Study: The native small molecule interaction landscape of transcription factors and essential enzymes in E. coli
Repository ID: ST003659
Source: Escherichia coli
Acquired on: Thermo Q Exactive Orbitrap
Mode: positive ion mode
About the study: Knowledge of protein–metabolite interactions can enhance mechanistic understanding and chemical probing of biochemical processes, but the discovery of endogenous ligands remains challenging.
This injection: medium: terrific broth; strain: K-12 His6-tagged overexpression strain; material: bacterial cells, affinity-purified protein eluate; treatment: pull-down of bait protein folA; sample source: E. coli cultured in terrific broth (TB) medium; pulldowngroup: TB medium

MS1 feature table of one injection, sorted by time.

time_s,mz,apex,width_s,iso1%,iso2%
293,459.111,7.3e4,11,-,-
293,242.284,3.9e4,8,-,-
296,342.197,5.2e4,70,-,-
296,294.178,3.8e4,8,-,-
298,192.174,5.8e4,14,-,-
298,419.118,5.7e4,13,-,-
298,224.257,5.1e4,9,-,-
303,377.178,8.0e4,99,-,-
303,317.210,5.8e4,69,-,-
303,329.245,3.6e4,8,-,-
304,203.243,8.3e4,15,-,-
304,126.127,4.9e4,42,-,-
306,381.190,7.8e4,36,-,-
307,355.195,5.9e4,15,-,-
308,204.251,7.7e4,25,-,-
308,218.070,3.1e4,8,-,-
311,152.070,5.1e4,22,-,-
312,323.180,4.9e4,23,-,-
312,121.130,2.9e4,8,-,-
313,266.172,6.2e4,8,-,-
313,514.252,5.5e4,32,-,-
318,329.246,4.4e4,10,-,-
324,317.218,4.7e4,39,-,-
325,459.110,8.0e4,56,-,-
325,118.225,3.6e4,8,-,-
327,419.118,6.5e4,52,-,-
330,143.154,4.4e4,13,-,-
331,709.184,5.7e4,20,-,-
331,368.151,4.7e4,18,-,-
332,181.131,5.6e4,28,-,-
334,152.070,5.5e4,8,-,-
334,180.101,5.4e4,61,-,-
335,364.186,5.1e4,10,-,-
335,202.216,3.9e4,9,-,-
336,192.174,6.5e4,18,-,-
336,877.818,6.1e4,42,-,-
338,204.250,6.6e4,39,-,-
338,224.257,4.6e4,14,-,-
338,118.225,3.8e4,15,-,-
339,234.917,6.1e4,15,-,-
340,341.996,6.3e4,25,-,-
340,218.189,6.2e4,19,-,-
340,208.938,5.6e4,33,-,-
340,525.083,5.0e4,17,-,-
340,329.245,4.3e4,20,-,-
343,404.179,5.3e4,13,-,-
343,352.032,5.3e4,13,-,-
343,514.251,4.4e4,14,-,-
343,156.078,4.3e4,13,-,-
346,274.909,5.7e4,20,-,-
348,156.990,6.0e4,33,-,-
349,168.945,6.3e4,28,-,-
349,197.164,5.7e4,14,-,-
350,234.917,5.5e4,8,-,-
350,341.996,5.2e4,5,-,-
351,392.024,5.1e4,14,-,-
354,118.095,6.3e4,8,-,-
355,118.259,4.4e4,67,-,-
357,242.284,7.6e4,25,-,-
357,377.178,7.1e4,23,-,-
357,118.020,3.6e4,10,-,-
358,240.221,5.3e4,19,-,-
358,181.130,5.1e4,11,-,-
359,342.197,6.5e4,20,-,-
359,156.078,5.7e4,15,-,-
362,287.232,7.4e4,5,-,-
365,194.117,4.4e4,14,-,-
369,152.070,6.4e4,39,-,-
372,516.315,7.8e4,20,-,-
372,120.131,4.7e4,11,-,-
377,180.101,7.1e4,20,-,-
378,317.218,5.4e4,23,-,-
379,118.094,5.7e4,14,-,-
381,357.144,5.3e4,8,-,-
384,202.216,5.8e4,8,-,-
384,362.152,4.3e4,9,-,-
387,709.183,6.3e4,19,-,-
389,400.109,8.4e4,15,-,-
389,204.250,5.1e4,13,-,-
392,255.219,7.0e4,20,-,-
392,194.117,4.8e4,10,-,-
393,362.132,7.6e4,37,-,-
394,490.328,5.7e4,9,-,-
401,401.108,6.9e4,21,-,-
404,118.259,7.1e4,22,-,-
405,180.101,7.5e4,34,-,-
405,379.126,6.4e4,15,-,-
419,186.221,5.5e4,11,-,-
420,379.127,7.1e4,9,-,-
422,204.247,6.2e4,12,-,-
423,401.108,7.7e4,15,-,-
425,518.311,7.6e4,9,-,-
431,578.380,7.5e4,5,-,-
440,152.070,7.5e4,8,-,-
